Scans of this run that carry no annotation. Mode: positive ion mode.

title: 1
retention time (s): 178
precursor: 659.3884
89.0607,196
131.0717,86
133.0861,999
144.0771,55
166.0896,55
177.1133,575
188.1033,55
221.1396,194
222.1434,49
239.1560,93
283.1729,99
331.1696,47
345.1826,65
375.1988,58
399.1104,48
401.1393,54
470.2685,71
507.2794,52
508.2100,74
523.2604,70
525.2933,68
595.3384,114
596.3639,63
618.3324,88
633.3154,48
639.2743,65
640.2661,58
657.3666,50
END

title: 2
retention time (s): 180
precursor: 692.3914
89.0619,24
133.0857,63
144.0776,35
166.0885,13
177.1120,53
188.1046,19
210.1187,18
221.1404,20
283.1794,14
309.1951,8
331.1784,9
391.1949,9
398.0891,11
508.2078,8
523.1791,8
540.0021,13
602.0180,15
622.0272,10
633.2939,8
689.3873,29
689.8712,26
690.3802,17
690.8821,9
692.3882,999
END

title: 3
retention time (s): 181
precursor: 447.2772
89.0600,80
90.0648,27
100.0744,31
111.0815,28
128.0704,105
133.0850,179
147.1177,31
155.0876,28
156.1027,46
159.1164,31
161.1353,128
163.1122,29
177.1110,91
179.0979,26
180.1024,42
221.1345,29
227.0821,36
255.2136,103
273.2224,261
274.2221,51
301.1602,27
324.1507,75
412.3188,38
428.3133,57
430.2172,27
430.3310,999
431.3334,311
432.3441,63
END

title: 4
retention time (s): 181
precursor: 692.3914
89.0600,16
133.0856,116
144.0771,22
166.0871,12
177.1130,91
178.1160,15
188.1037,29
221.1417,53
239.1515,13
265.1584,16
283.1718,21
287.1509,19
331.1802,13
519.9935,13
540.0022,32
582.0167,14
602.0267,31
655.3495,13
657.3659,16
675.9344,15
683.3850,12
689.3861,37
689.8870,31
690.3676,16
692.3901,999
END

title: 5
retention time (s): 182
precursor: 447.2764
128.0708,117
161.1327,37
255.2117,23
273.2216,38
430.3320,999
431.3346,265
432.3409,25
END

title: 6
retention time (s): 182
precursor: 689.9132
89.0589,150
131.0695,230
133.0882,999
177.1099,637
178.1186,247
180.1030,158
188.1095,215
209.1235,151
219.1249,273
221.1407,455
243.1157,241
265.1664,156
283.1060,162
283.1729,201
309.1970,223
321.1133,237
327.2003,156
349.1850,195
353.2172,183
430.3346,515
437.2304,197
463.2407,197
540.0084,749
578.9320,156
602.0194,650
622.0296,235
623.0314,207
649.9883,265
END

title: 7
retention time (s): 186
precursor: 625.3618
331.9546,20
393.9716,37
413.9780,21
415.9749,24
455.9865,30
468.2499,53
475.9947,32
477.9908,59
540.0081,138
541.0104,40
558.0181,53
593.3353,34
622.0297,999
623.0336,316
END

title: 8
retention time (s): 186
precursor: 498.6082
89.0592,240
133.0861,693
138.0319,173
144.0772,116
147.0389,123
166.0895,141
177.1121,517
182.0590,135
207.0538,182
221.1374,219
233.0732,140
240.1149,117
251.0805,321
277.0947,369
321.1263,128
398.3396,208
416.3547,246
435.2215,107
481.2651,128
496.3094,159
496.6023,274
496.9372,403
498.6070,999
END

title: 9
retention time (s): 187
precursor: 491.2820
89.0619,265
133.0857,999
146.0928,92
168.0994,103
174.0744,113
177.1126,725
207.0552,98
218.0997,120
221.1386,275
233.0744,171
239.1485,103
251.0829,141
277.0949,234
281.2260,118
287.1438,139
299.2399,287
321.1195,104
331.1735,95
347.1679,97
375.1979,115
393.2074,142
419.2235,98
435.2173,109
437.2354,217
463.2580,102
474.3629,595
475.3662,120
481.2588,208
END

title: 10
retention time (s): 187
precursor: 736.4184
84.0844,20
89.0615,37
133.0867,172
134.0945,24
144.0789,55
147.0419,20
157.0888,32
166.0913,41
175.0961,23
177.1144,164
178.1107,26
188.1087,47
210.1208,30
221.1401,75
283.1769,46
315.0521,20
365.1394,20
481.2707,22
552.2240,20
569.3126,19
613.3400,20
733.4000,36
733.9143,58
734.4249,34
736.4147,999
END

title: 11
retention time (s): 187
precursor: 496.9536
89.0618,173
131.0761,103
133.0869,441
134.0897,136
138.0323,196
152.0606,164
174.0769,110
177.1117,436
181.0285,128
189.0443,142
196.0897,165
207.0546,160
221.1373,118
233.0685,254
251.0863,158
260.0841,107
277.0992,355
287.1460,106
321.1252,141
331.1714,107
349.1809,121
393.1364,139
398.3424,999
399.3492,180
416.3510,691
417.3537,218
481.2539,153
END

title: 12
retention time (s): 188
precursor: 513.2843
89.0589,95
133.0849,317
144.0777,89
166.0907,121
177.1118,523
188.1046,183
207.0556,168
221.1409,214
233.0695,150
251.0824,147
277.0949,171
347.1294,80
367.1463,276
391.1878,80
419.2225,105
481.2608,104
511.2750,330
511.6106,333
513.2803,999
END

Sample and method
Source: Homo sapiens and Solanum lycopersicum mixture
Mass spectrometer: maXis
Study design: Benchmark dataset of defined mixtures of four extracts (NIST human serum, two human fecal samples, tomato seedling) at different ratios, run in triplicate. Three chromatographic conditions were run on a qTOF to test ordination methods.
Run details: material: mixture of human serum (NIST SRM 1950), human fecal extracts and tomato seedling extract; extract: 70/30 methanol/water, SPE Oasis HLB; serum percent: 0
Title: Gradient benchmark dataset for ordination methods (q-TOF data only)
